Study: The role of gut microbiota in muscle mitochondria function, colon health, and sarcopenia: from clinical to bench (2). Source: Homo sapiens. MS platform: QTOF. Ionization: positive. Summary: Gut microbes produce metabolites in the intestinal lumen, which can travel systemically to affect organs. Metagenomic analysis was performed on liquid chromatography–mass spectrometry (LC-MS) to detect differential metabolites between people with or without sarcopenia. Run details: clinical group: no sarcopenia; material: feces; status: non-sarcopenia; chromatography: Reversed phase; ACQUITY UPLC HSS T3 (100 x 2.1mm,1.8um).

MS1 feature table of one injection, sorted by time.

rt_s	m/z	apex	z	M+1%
597	427.357	3.1e2	-	-
597	526.431	3.0e2	-	-
599	732.546	2.6e2	-	-
599	570.915	2.9e2	-	-
600	427.245	5.3e2	-	-
600	339.252	7.4e2	-	-
600	361.235	5.6e2	-	-
600	80.948	3.6e2	-	-
601	644.493	7.8e2	-	-
601	688.519	4.5e2	-	-
602	546.352	6.9e2	-	-
603	437.341	1.0e3	-	-
604	229.141	3.6e2	-	-
605	605.423	3.2e2	-	-
605	343.222	9.7e2	-	-
605	561.396	4.5e2	-	-
606	590.308	1.1e3	1	37
606	281.247	7.9e2	-	-
606	299.258	5.3e2	-	-
606	485.323	4.9e2	-	-
606	570.457	3.1e2	-	-
607	455.335	6.9e2	-	-
608	474.348	2.8e2	-	-
608	517.370	6.7e2	-	-
609	305.245	5.3e2	-	-
609	445.331	5.4e2	-	-
609	89.060	3.6e2	-	-
610	385.292	8.1e2	-	-
610	473.344	1.1e3	-	-
610	363.310	3.0e2	-	-
610	614.480	2.6e2	-	-
611	408.375	3.4e2	-	-
612	195.123	3.1e2	-	-
612	423.362	4.6e2	-	-
612	443.350	3.7e2	-	-
613	380.337	9.0e2	-	-
613	461.362	4.9e2	-	-
613	341.267	3.7e2	-	-
613	151.096	3.6e2	-	-
614	618.427	6.1e2	-	-
614	419.279	6.0e2	-	-
615	590.307	5.2e2	1	57
615	80.948	3.8e2	-	-
615	557.292	3.8e2	-	-
615	570.456	3.0e2	-	-
616	574.318	8.3e2	-	-
620	130.159	4.7e2	-	-
621	280.263	9.3e2	-	-
621	336.326	5.9e2	-	-
621	419.315	5.4e2	-	-
621	469.330	3.5e2	-	-
622	295.240	4.2e2	-	-
622	319.223	2.9e2	-	-
624	441.261	1.0e3	-	-
624	404.291	4.6e2	-	-
624	501.354	3.4e2	-	-
624	443.348	2.8e2	-	-
625	600.416	6.8e2	-	-
625	158.964	3.4e2	-	-
626	538.386	5.7e2	-	-
627	321.241	3.3e2	-	-
627	279.232	2.6e2	-	-
628	223.206	4.7e2	-	-
628	618.425	3.6e2	-	-
628	537.248	8.1e2	-	-
629	501.355	3.4e2	-	-
631	746.560	4.2e2	-	-
631	702.535	8.8e2	-	-
632	285.242	7.3e2	-	-
632	307.224	7.0e2	-	-
632	439.356	4.6e2	-	-
632	94.041	4.0e2	-	-
632	207.158	3.3e2	-	-
633	403.282	9.4e2	-	-
634	659.511	5.2e2	-	-
634	455.312	3.6e2	-	-
634	427.303	3.6e2	-	-
634	703.538	3.5e2	-	-
634	279.232	2.5e2	-	-
635	477.261	3.3e2	-	-
636	367.282	1.1e3	-	-
637	352.320	1.1e3	-	-
637	374.303	8.4e2	-	-
638	619.437	7.6e2	-	-
639	618.426	4.5e2	-	-
639	571.460	1.1e3	-	-
639	229.141	2.7e2	-	-
640	575.412	7.9e2	-	-
641	158.964	3.1e2	-	-
642	89.060	4.4e2	-	-
642	602.432	8.5e2	1	49
642	488.364	4.9e2	-	-
643	397.295	5.7e2	-	-
643	660.292	6.6e2	1	43
644	600.465	3.1e2	-	-
644	327.202	2.6e2	-	-
644	532.390	3.5e2	-	-
644	427.356	2.5e2	-	-
645	283.175	3.8e2	-	-
645	239.149	5.2e2	-	-
646	355.282	6.9e2	-	-
646	151.096	5.4e2	-	-
646	459.346	4.1e2	-	-
647	335.258	7.9e2	-	-
647	377.326	5.8e2	-	-
647	317.247	5.6e2	-	-
647	195.123	5.3e2	-	-
648	350.326	8.4e2	-	-
651	550.256	5.3e2	-	-
656	531.273	1.1e3	1	38
657	548.300	6.1e2	-	-
657	423.362	3.5e2	-	-
658	924.267	3.3e2	-	-
659	457.349	3.3e2	-	-
659	654.331	7.2e2	-	-
659	637.304	4.4e2	-	-
659	163.133	3.5e2	-	-
659	195.123	3.2e2	-	-
661	427.357	4.5e2	-	-
661	94.041	3.6e2	-	-
662	469.328	4.3e2	-	-
664	600.466	3.5e2	-	-
665	672.525	6.7e2	-	-
666	925.268	2.5e2	-	-
667	628.498	1.1e3	1	34
667	716.550	3.7e2	-	-
668	349.273	7.9e2	-	-
669	363.289	1.1e3	-	-
669	181.123	3.7e2	-	-
669	924.266	2.8e2	-	-
670	563.264	9.0e2	1	48
671	501.376	8.9e2	-	-
671	483.408	2.8e2	-	-
673	151.096	5.0e2	-	-
673	607.289	3.5e2	-	-
673	541.450	6.0e2	-	-
674	608.287	6.3e2	-	-
674	195.123	4.1e2	-	-
674	413.323	9.4e2	-	-
674	545.401	5.5e2	-	-
674	364.342	4.6e2	-	-
674	354.337	3.8e2	-	-
674	553.279	3.8e2	-	-
675	283.175	3.0e2	-	-
676	239.148	3.6e2	-	-
677	600.467	2.8e2	-	-
677	592.396	4.3e2	-	-
677	424.363	2.4e2	-	-
678	458.353	3.8e2	-	-
678	391.341	3.0e2	-	-
679	409.371	4.0e2	-	-
680	281.247	5.2e2	-	-
680	429.334	6.3e2	-	-
681	330.300	6.8e2	-	-
683	565.281	2.8e2	-	-
684	226.180	3.9e2	-	-
685	350.342	7.6e2	-	-
685	107.967	4.2e2	-	-
686	415.320	6.1e2	-	-
688	592.266	5.8e2	-	-
688	411.362	4.8e2	-	-
688	455.313	3.5e2	-	-
689	158.964	2.6e2	-	-
691	556.441	3.1e2	-	-
691	600.466	2.6e2	-	-
692	165.091	5.6e2	-	-
693	425.304	7.2e2	-	-
693	447.286	7.1e2	-	-
694	228.196	4.1e2	-	-
695	663.453	7.0e2	1	49
695	685.433	2.7e2	-	-
695	529.889	3.4e2	-	-
696	455.314	9.7e2	-	-
696	394.352	3.4e2	-	-
697	413.323	3.3e2	-	-
697	87.044	4.3e2	-	-
697	468.389	2.3e2	-	-
698	658.508	2.5e2	-	-
700	395.313	4.3e2	-	-
700	529.889	2.4e2	-	-
701	485.359	3.1e2	-	-
701	664.456	3.0e2	-	-
702	130.159	3.5e2	-	-
702	925.267	4.6e2	1	82
704	924.267	6.1e2	-	-
705	429.335	5.7e2	-	-
707	685.433	3.1e2	-	-
708	431.351	3.4e2	-	-
709	529.889	3.0e2	-	-
718	926.265	2.8e2	-	-
721	158.964	3.8e2	-	-
722	570.916	7.2e2	-	-
722	457.350	3.1e2	-	-
723	101.071	4.4e2	-	-
724	694.139	2.4e2	-	-
724	469.328	9.1e2	-	-
724	80.948	8.2e2	-	-
724	130.159	4.9e2	-	-
724	229.141	4.1e2	-	-
724	487.360	4.0e2	-	-
